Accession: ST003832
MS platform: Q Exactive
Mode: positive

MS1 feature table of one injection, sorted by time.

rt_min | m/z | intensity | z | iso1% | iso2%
7.61 | 380.155 | 5.9e4 | - | - | -
7.61 | 72.044 | 5.8e4 | - | - | -
7.61 | 547.128 | 5.1e4 | - | - | -
7.61 | 514.078 | 4.9e4 | - | - | -
7.61 | 500.082 | 4.9e4 | - | - | -
7.61 | 488.141 | 4.8e4 | - | - | -
7.61 | 537.166 | 4.6e4 | - | - | -
7.61 | 209.044 | 4.2e4 | - | - | -
7.61 | 789.617 | 3.9e4 | - | - | -
7.63 | 227.055 | 1.4e5 | - | - | -
7.63 | 280.136 | 1.1e5 | - | - | -
7.63 | 377.088 | 9.8e4 | - | - | -
7.63 | 164.144 | 5.7e4 | - | - | -
7.63 | 201.051 | 5.3e4 | - | - | -
7.63 | 496.146 | 5.0e4 | - | - | -
7.63 | 344.059 | 4.3e4 | - | - | -
7.63 | 405.082 | 4.0e4 | - | - | -
7.66 | 162.040 | 2.1e5 | - | - | -
7.66 | 74.096 | 1.6e5 | - | - | -
7.66 | 202.071 | 1.3e5 | - | - | -
7.66 | 386.168 | 9.0e4 | - | - | -
7.66 | 85.028 | 5.1e4 | - | - | -
7.66 | 159.186 | 5.1e4 | - | - | -
7.66 | 229.199 | 4.8e4 | - | - | -
7.66 | 160.061 | 4.8e4 | - | - | -
7.66 | 175.090 | 4.7e4 | - | - | -
7.66 | 485.069 | 4.4e4 | - | - | -
7.66 | 73.028 | 4.1e4 | - | - | -
7.66 | 156.066 | 4.0e4 | - | - | -
7.66 | 118.050 | 3.8e4 | - | - | -
7.68 | 138.076 | 2.6e5 | - | - | -
7.68 | 351.103 | 1.9e5 | - | - | -
7.68 | 311.108 | 1.8e5 | - | - | -
7.68 | 204.098 | 1.5e5 | - | - | -
7.68 | 147.088 | 8.0e4 | - | - | -
7.68 | 119.034 | 7.5e4 | - | - | -
7.68 | 309.092 | 4.6e4 | - | - | -
7.68 | 388.067 | 4.4e4 | - | - | -
7.68 | 101.023 | 4.1e4 | - | - | -
7.71 | 323.108 | 2.4e5 | - | - | -
7.71 | 177.062 | 2.0e5 | - | - | -
7.71 | 459.126 | 1.8e5 | - | - | -
7.71 | 252.009 | 1.1e5 | - | - | -
7.71 | 208.093 | 9.6e4 | - | - | -
7.71 | 269.077 | 8.3e4 | - | - | -
7.71 | 188.092 | 4.9e4 | - | - | -
7.71 | 302.135 | 4.5e4 | - | - | -
7.71 | 308.116 | 4.4e4 | - | - | -
7.71 | 296.131 | 4.1e4 | - | - | -
7.73 | 253.103 | 2.6e5 | - | - | -
7.73 | 458.130 | 5.7e4 | - | - | -
7.73 | 457.303 | 4.3e4 | - | - | -
7.76 | 209.049 | 9.9e4 | - | - | -
7.76 | 486.063 | 8.5e4 | - | - | -
7.76 | 302.086 | 4.6e4 | - | - | -
7.78 | 261.083 | 4.2e5 | - | - | -
7.78 | 464.081 | 2.2e5 | - | - | -
7.78 | 331.137 | 1.8e5 | - | - | -
7.78 | 325.124 | 1.4e5 | - | - | -
7.78 | 271.042 | 4.3e4 | - | - | -
7.78 | 123.100 | 4.0e4 | - | - | -
7.78 | 354.043 | 4.0e4 | - | - | -
7.81 | 364.156 | 2.7e5 | - | - | -
7.81 | 277.089 | 2.4e5 | - | - | -
7.81 | 354.128 | 1.9e5 | - | - | -
7.81 | 402.075 | 1.2e5 | - | - | -
7.81 | 247.057 | 6.2e4 | - | - | -
7.81 | 392.059 | 4.9e4 | - | - | -
7.83 | 218.113 | 3.0e5 | - | - | -
7.83 | 294.132 | 2.9e5 | - | - | -
7.83 | 211.012 | 2.7e5 | - | - | -
7.83 | 276.119 | 2.2e5 | - | - | -
7.83 | 123.040 | 1.2e5 | - | - | -
7.83 | 257.026 | 1.1e5 | - | - | -
7.83 | 250.988 | 6.9e4 | - | - | -
7.83 | 322.124 | 6.2e4 | - | - | -
7.83 | 291.129 | 5.0e4 | - | - | -
7.83 | 226.050 | 5.0e4 | - | - | -
7.83 | 274.187 | 4.9e4 | - | - | -
7.86 | 367.085 | 3.0e5 | - | - | -
7.86 | 296.148 | 2.1e5 | - | - | -
7.86 | 190.082 | 2.0e5 | - | - | -
7.86 | 290.134 | 1.4e5 | - | - | -
7.86 | 164.067 | 1.2e5 | - | - | -
7.86 | 213.087 | 5.2e4 | - | - | -
7.86 | 183.076 | 5.0e4 | - | - | -
7.86 | 310.124 | 4.3e4 | - | - | -
7.88 | 222.043 | 2.9e5 | - | - | -
7.88 | 236.064 | 2.1e5 | - | - | -
7.88 | 488.141 | 6.0e4 | - | - | -
7.88 | 255.008 | 5.9e4 | - | - | -
7.88 | 400.096 | 5.7e4 | - | - | -
7.88 | 174.998 | 5.4e4 | - | - | -
7.88 | 267.119 | 4.4e4 | - | - | -
7.88 | 177.160 | 4.1e4 | - | - | -
7.91 | 201.087 | 3.9e5 | - | - | -
7.91 | 378.114 | 3.7e5 | 1 | 16 | -
7.91 | 385.128 | 3.4e5 | - | - | -
7.91 | 230.113 | 3.0e5 | - | - | -
7.91 | 236.014 | 1.1e5 | - | - | -
7.91 | 482.130 | 4.9e4 | - | - | -
7.91 | 243.097 | 4.4e4 | - | - | -
7.91 | 319.113 | 4.3e4 | - | - | -
7.91 | 142.050 | 4.2e4 | - | - | -
7.93 | 106.086 | 2.3e5 | - | - | -
7.93 | 350.101 | 6.4e4 | - | - | -
7.93 | 175.035 | 5.4e4 | - | - | -
7.98 | 344.115 | 1.2e5 | - | - | -
7.98 | 166.045 | 6.4e4 | - | - | -
7.98 | 366.131 | 4.8e4 | - | - | -
8.01 | 163.108 | 1.8e5 | - | - | -
8.01 | 116.067 | 1.3e5 | - | - | -
8.01 | 74.023 | 1.2e5 | - | - | -
8.01 | 230.186 | 1.1e5 | - | - | -
8.01 | 218.987 | 1.1e5 | - | - | -
8.01 | 379.098 | 8.6e4 | - | - | -
8.01 | 193.083 | 5.2e4 | - | - | -
8.01 | 331.113 | 5.0e4 | - | - | -
8.01 | 423.105 | 4.7e4 | - | - | -
8.03 | 338.101 | 1.0e5 | 1 | 32 | -
8.03 | 306.129 | 5.9e4 | - | - | -
8.03 | 75.026 | 5.9e4 | - | - | -
8.03 | 443.981 | 5.1e4 | - | - | -
8.03 | 147.092 | 4.8e4 | - | - | -
8.03 | 355.234 | 4.5e4 | - | - | -
8.03 | 296.072 | 4.3e4 | - | - | -
8.06 | 279.046 | 2.3e5 | 1 | 17 | -
8.06 | 172.061 | 1.7e5 | - | - | -
8.06 | 174.071 | 1.2e5 | - | - | -
8.06 | 167.053 | 1.2e5 | - | - | -
8.06 | 194.049 | 9.1e4 | - | - | -
8.06 | 153.040 | 7.4e4 | - | - | -
8.06 | 172.126 | 7.3e4 | - | - | -
8.06 | 367.094 | 6.6e4 | - | - | -
8.06 | 188.035 | 5.9e4 | - | - | -
8.06 | 172.006 | 5.5e4 | - | - | -
8.06 | 158.092 | 5.5e4 | - | - | -
8.06 | 301.053 | 4.5e4 | - | - | -
8.06 | 377.140 | 4.3e4 | - | - | -
8.06 | 428.139 | 3.9e4 | - | - | -
8.08 | 77.027 | 2.2e5 | - | - | -
8.08 | 173.066 | 2.0e5 | - | - | -
8.08 | 171.070 | 1.4e5 | - | - | -
8.08 | 172.059 | 1.3e5 | - | - | -
8.08 | 172.074 | 1.2e5 | - | - | -
8.08 | 78.036 | 1.1e5 | - | - | -
8.08 | 156.039 | 1.1e5 | - | - | -
8.08 | 261.108 | 9.8e4 | - | - | -
8.08 | 107.065 | 7.4e4 | - | - | -
8.08 | 246.022 | 6.8e4 | - | - | -
8.08 | 173.073 | 6.3e4 | - | - | -
8.08 | 320.072 | 6.2e4 | - | - | -
8.08 | 377.099 | 6.1e4 | - | - | -
8.08 | 401.951 | 5.1e4 | - | - | -
8.08 | 832.111 | 4.9e4 | - | - | -
8.08 | 146.081 | 4.1e4 | - | - | -
8.11 | 442.978 | 3.4e5 | - | - | -
8.11 | 172.075 | 1.4e5 | - | - | -
8.11 | 178.159 | 6.3e4 | - | - | -
8.11 | 172.077 | 6.3e4 | - | - | -
8.11 | 316.063 | 6.1e4 | - | - | -
8.11 | 418.977 | 5.1e4 | - | - | -
8.11 | 255.107 | 4.8e4 | - | - | -
8.11 | 190.050 | 4.5e4 | - | - | -
8.11 | 374.165 | 3.8e4 | - | - | -
8.13 | 244.129 | 2.1e5 | - | - | -
8.13 | 592.994 | 1.5e5 | - | - | -
8.13 | 229.043 | 1.2e5 | - | - | -
8.13 | 575.967 | 8.7e4 | - | - | -
8.13 | 312.996 | 5.8e4 | - | - | -
8.13 | 409.126 | 5.4e4 | - | - | -
8.13 | 213.160 | 5.4e4 | - | - | -
8.13 | 79.029 | 3.9e4 | - | - | -
8.13 | 231.144 | 3.8e4 | - | - | -
8.16 | 168.077 | 6.9e4 | - | - | -
8.16 | 225.048 | 6.6e4 | - | - | -
8.16 | 406.131 | 6.4e4 | - | - | -
8.16 | 209.003 | 4.8e4 | - | - | -
8.16 | 474.165 | 4.7e4 | - | - | -
8.16 | 113.107 | 4.5e4 | - | - | -
8.18 | 376.085 | 4.7e5 | - | - | -
8.18 | 175.071 | 5.1e4 | - | - | -
8.21 | 167.045 | 4.5e5 | - | - | -
8.21 | 247.129 | 3.6e5 | 1 | 14 | -
8.21 | 138.079 | 1.3e5 | - | - | -
8.21 | 428.119 | 9.6e4 | - | - | -
8.21 | 177.088 | 9.3e4 | - | - | -
8.21 | 331.044 | 7.7e4 | - | - | -
8.21 | 361.124 | 7.5e4 | - | - | -
8.21 | 237.108 | 6.1e4 | - | - | -
8.21 | 256.092 | 5.9e4 | - | - | -
8.21 | 395.110 | 4.8e4 | - | - | -
8.21 | 224.059 | 4.0e4 | - | - | -
8.23 | 137.035 | 3.1e5 | - | - | -
8.23 | 336.092 | 2.0e5 | - | - | -
8.23 | 216.050 | 1.5e5 | - | - | -
8.23 | 414.104 | 1.1e5 | - | - | -
8.23 | 279.118 | 1.1e5 | - | - | -
8.23 | 236.150 | 1.0e5 | - | - | -
8.23 | 347.088 | 9.9e4 | - | - | -
